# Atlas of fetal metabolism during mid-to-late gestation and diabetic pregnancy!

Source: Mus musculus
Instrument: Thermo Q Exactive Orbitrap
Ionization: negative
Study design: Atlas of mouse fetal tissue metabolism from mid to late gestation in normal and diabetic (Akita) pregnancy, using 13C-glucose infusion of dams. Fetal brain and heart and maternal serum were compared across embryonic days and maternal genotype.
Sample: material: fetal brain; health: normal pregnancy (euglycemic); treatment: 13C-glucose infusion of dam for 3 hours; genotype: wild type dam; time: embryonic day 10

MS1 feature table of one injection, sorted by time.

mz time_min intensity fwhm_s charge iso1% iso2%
138.9574 16.91 8.6e4 17 - - -
182.9546 16.91 8.1e4 177 - - -
116.9431 16.91 7.9e4 14 - - -
368.8408 16.91 7.8e4 31 - - -
138.9833 16.91 7.4e4 24 - - -
116.9534 16.91 7.4e4 14 - - -
578.7705 16.91 7.3e4 14 - - -
182.9957 16.91 6.6e4 31 - - -
766.6807 16.91 6.6e4 10 - - -
434.8121 16.91 6.5e4 17 - - -
269.9002 16.91 3.1e4 24 - - -
185.0267 16.91 2.9e4 75 - - -
203.9282 16.91 2.6e4 14 - - -
244.9307 16.97 1.6e5 27 - - -
388.8510 16.97 1.5e5 24 - - -
554.7523 16.97 1.2e5 42 - - -
532.7708 16.97 1.0e5 42 - - -
410.8329 16.97 1.0e5 38 - - -
488.7809 16.97 1.0e5 42 - - -
660.7162 16.97 8.0e4 14 - - -
676.6903 16.97 7.7e4 38 - - -
344.8610 16.97 6.2e4 28 - - -
204.8819 16.97 5.9e4 24 - - -
269.8795 16.97 5.3e4 28 - - -
204.9206 16.97 5.1e4 24 - - -
366.8682 16.97 4.8e4 21 - - -
488.8071 16.97 4.5e4 42 - - -
904.5925 16.97 4.1e4 35 - - -
441.8005 16.97 4.0e4 35 - - -
472.8323 16.97 3.6e4 35 - - -
309.8717 16.97 3.1e4 21 - - -
180.9508 16.97 3.1e4 31 - - -
710.6954 16.97 2.1e4 27 - - -
616.7518 16.97 1.8e4 35 - - -
115.9741 17.02 8.2e4 28 - - -
138.9215 17.02 7.7e4 24 - - -
158.9488 17.02 7.6e4 31 - - -
306.8667 17.02 7.0e4 24 - - -
384.8148 17.02 6.4e4 42 - - -
138.8963 17.02 6.4e4 38 - - -
216.9301 17.02 6.2e4 81 - - -
382.8427 17.02 4.9e4 21 - - -
160.9251 17.02 4.8e4 17 - - -
284.8848 17.02 4.6e4 24 - - -
798.6284 17.02 4.0e4 38 - - -
72.9516 17.02 3.9e4 38 - - -
163.9354 17.02 3.7e4 24 - - -
160.8936 17.02 3.6e4 35 - - -
406.8224 17.02 3.4e4 17 - - -
98.9472 17.02 3.0e4 21 - - -
159.9640 17.02 2.7e4 24 - - -
626.6923 17.02 2.6e4 35 - - -
138.9621 17.02 2.5e4 21 - - -
510.7880 17.02 2.5e4 35 - - -
684.6770 17.02 2.4e4 28 - - -
615.7209 17.02 2.3e4 35 - - -
224.8825 17.02 2.2e4 20 - - -
631.6946 17.02 2.1e4 28 - - -
437.7951 17.02 2.0e4 38 - - -
529.7661 17.02 1.7e4 28 - - -
298.8608 17.08 1.5e5 21 - - -
116.9914 17.08 1.4e5 24 - - -
398.7907 17.08 1.4e5 56 - - -
404.8247 17.08 1.4e5 24 - - -
238.8968 17.08 1.2e5 24 - - -
278.8510 17.08 1.2e5 21 - - -
336.8166 17.08 1.2e5 17 - - -
548.7448 17.08 1.2e5 38 - - -
172.9247 17.08 1.1e5 24 - - -
426.8070 17.08 1.0e5 42 - - -
442.7807 17.08 1.0e5 24 - - -
116.9539 17.08 9.8e4 31 - - -
420.7986 17.08 9.8e4 20 - - -
570.7263 17.08 9.1e4 42 - - -
141.9722 17.08 8.5e4 28 - - -
322.8405 17.08 8.4e4 24 - - -
97.9824 17.08 7.1e4 31 - - -
254.8710 17.08 6.8e4 21 - - -
262.9029 17.08 5.6e4 24 - - -
564.7188 17.08 5.5e4 45 - - -
72.9618 17.08 5.5e4 21 - - -
292.8269 17.08 5.4e4 17 - - -
218.9129 17.08 5.4e4 24 - - -
116.9405 17.08 5.0e4 35 - - -
814.6021 17.08 4.9e4 31 - - -
177.9302 17.08 4.9e4 20 - - -
116.9750 17.08 4.7e4 17 - - -
72.9847 17.08 4.7e4 24 - - -
610.7182 17.08 4.4e4 38 - - -
203.9071 17.08 4.3e4 24 - - -
242.8942 17.08 4.3e4 21 - - -
670.6826 17.08 3.9e4 42 - - -
708.6379 17.08 3.8e4 31 - - -
482.7341 17.08 3.8e4 14 - - -
520.7279 17.08 3.6e4 21 - - -
632.7270 17.08 3.5e4 35 - - -
360.8352 17.08 3.4e4 20 - - -
422.7965 17.08 3.3e4 17 - - -
156.9071 17.08 3.3e4 31 - - -
338.8143 17.08 3.2e4 17 - - -
550.7428 17.08 3.1e4 38 - - -
566.7168 17.08 3.0e4 42 - - -
119.0003 17.08 3.0e4 17 - - -
159.0051 17.08 3.0e4 31 - - -
526.7625 17.08 2.9e4 49 - - -
300.8587 17.08 2.8e4 17 - - -
444.7784 17.08 2.6e4 17 - - -
479.7886 17.08 2.6e4 31 - - -
428.8048 17.08 2.4e4 42 - - -
816.6003 17.08 2.2e4 35 - - -
506.7514 17.08 2.1e4 52 - - -
792.6184 17.08 2.1e4 42 - - -
311.1681 17.08 2.0e4 241 - - -
734.6543 17.08 2.0e4 35 - - -
540.7565 17.08 1.9e4 25 - - -
94.9686 17.08 1.9e4 31 - - -
116.9716 17.14 1.5e5 31 - - -
116.9548 17.14 8.7e4 17 - - -
504.7548 17.14 7.0e4 45 - - -
184.9343 17.14 6.8e4 55 - - -
138.9591 17.14 6.6e4 31 - - -
586.7001 17.14 6.0e4 42 - - -
106.9924 17.14 5.8e4 31 - - -
456.7754 17.14 4.4e4 35 1 49 -
160.9716 17.14 4.3e4 21 - - -
138.9343 17.14 4.3e4 24 - - -
830.5759 17.14 3.9e4 28 - - -
504.7807 17.14 3.8e4 24 - - -
125.0029 17.14 3.8e4 31 - - -
400.7888 17.14 3.6e4 52 - - -
204.9461 17.14 3.5e4 21 - - -
202.9170 17.14 3.5e4 24 - - -
602.6740 17.14 3.2e4 21 - - -
686.6560 17.14 2.8e4 17 - - -
936.5394 17.14 2.7e4 35 - - -
285.8533 17.14 2.6e4 24 - - -
160.9427 17.14 2.5e4 28 - - -
116.9679 17.14 2.2e4 21 - - -
487.7753 17.14 1.9e4 31 - - -
588.6983 17.14 1.9e4 35 - - -
325.8457 17.14 1.7e4 14 - - -
391.8173 17.14 1.5e4 49 - - -
116.9727 17.20 1.6e5 27 - - -
182.9906 17.20 8.5e4 161 - - -
146.9850 17.20 6.0e4 55 - - -
72.9751 17.20 4.8e4 31 - - -
160.9701 17.20 4.6e4 21 - - -
194.9478 17.20 3.4e4 59 - - -
648.7007 17.20 2.8e4 42 - - -
220.9226 17.20 2.7e4 24 - - -
116.9657 17.20 2.5e4 17 - - -
182.9377 17.26 6.4e4 45 - - -
692.6643 17.26 5.1e4 35 - - -
501.7706 17.26 3.7e4 35 1 40 -
122.9522 17.26 2.0e4 14 - - -
399.8287 17.26 1.7e4 28 - - -
182.8970 17.31 1.0e5 53 - - -
379.8325 17.31 4.3e4 42 - - -
184.8931 17.31 3.6e4 97 - - -
638.7344 17.31 3.2e4 35 - - -
485.7966 17.31 2.2e4 14 - - -
760.6719 17.31 2.2e4 28 - - -
94.9546 17.31 2.0e4 74 - - -
182.9801 17.31 1.9e4 67 - - -
607.7338 17.31 1.8e4 14 - - -
800.6271 17.31 1.7e4 25 - - -
654.7086 17.37 3.8e4 38 - - -
490.7782 17.37 3.0e4 42 - - -
517.7441 17.37 2.3e4 24 - - -
623.7080 17.37 2.1e4 31 - - -
391.8414 17.37 1.9e4 14 - - -
182.9493 17.37 1.8e4 160 - - -
668.7032 17.37 1.4e4 14 - - -
470.8116 17.43 1.9e4 18 - - -
466.7873 17.49 1.8e4 39 - - -
404.8399 17.49 1.7e4 32 - - -
101.9794 17.49 1.6e4 36 - - -
348.8735 17.49 1.4e4 53 - - -
388.8664 17.49 1.4e4 14 - - -
281.2479 17.49 1.4e4 54 - - -
116.9271 17.55 5.3e4 35 - - -
364.8478 17.55 2.4e4 46 - - -
117.9534 17.55 1.5e4 25 - - -
582.6908 17.55 1.4e4 14 - - -
664.6744 17.55 1.4e4 18 - - -
343.8279 17.55 9.0e3 25 - - -
542.7371 17.61 2.3e4 21 - - -
502.7600 17.61 1.8e4 18 - - -
486.7849 17.61 1.6e4 43 - - -
626.7182 17.61 1.6e4 18 - - -
522.7255 17.61 1.5e4 14 - - -
724.6119 17.61 9.7e3 18 - - -
358.7986 17.66 1.6e5 25 - - -
420.7991 17.66 8.9e4 25 - - -
480.7362 17.66 8.0e4 28 - - -
414.7648 17.66 4.5e4 21 - - -
360.7965 17.66 4.3e4 25 - - -
436.7732 17.66 4.3e4 18 - - -
458.7562 17.66 4.2e4 21 - - -
298.8761 17.66 3.5e4 35 - - -
